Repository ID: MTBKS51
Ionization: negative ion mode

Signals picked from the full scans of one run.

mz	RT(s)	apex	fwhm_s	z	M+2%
153.866	1044	2.1e1	4	-	-
1155.810	1044	1.9e1	6	-	-
805.601	1044	4.9e1	10	-	-
913.668	1044	3.7e1	5	-	-
1007.731	1044	3.1e1	6	-	-
914.688	1044	2.6e1	5	-	-
790.579	1044	2.3e1	3	-	-
798.583	1044	1.8e1	4	-	-
1240.898	1044	1.6e1	6	-	-
935.694	1044	1.6e1	4	-	-
468.314	1045	5.7e1	4	-	-
873.662	1045	5.6e1	12	-	-
667.504	1045	4.1e1	3	-	-
642.499	1045	5.7e1	2	-	-
795.587	1045	4.2e1	5	-	-
781.614	1046	5.0e1	6	-	-
527.433	1046	3.5e1	3	-	-
895.694	1046	3.4e1	6	-	-
959.706	1046	2.6e1	5	-	-
1121.843	1046	4.8e1	6	-	-
910.725	1046	3.6e1	4	-	-
1105.800	1047	3.7e1	14	-	-
1107.832	1047	3.1e1	6	-	-
1141.803	1047	2.3e1	4	-	-
1239.880	1047	2.1e1	3	-	-
975.679	1047	1.5e1	5	-	-
645.438	1047	1.2e1	3	-	-
1006.754	1047	2.9e1	5	-	-
1151.829	1047	2.2e1	4	-	-
480.319	1047	2.2e1	5	-	-
700.512	1048	4.3e1	4	-	-
932.679	1048	3.5e1	3	-	-
132.897	1048	3.4e1	2	-	-
627.443	1048	3.2e1	4	-	-
164.833	1048	2.9e1	5	-	-
944.679	1048	2.8e1	4	-	-
137.892	1048	2.3e1	4	-	-
153.870	1048	2.2e1	7	-	-
178.840	1048	1.9e1	7	-	-
1085.746	1048	1.9e1	4	-	-
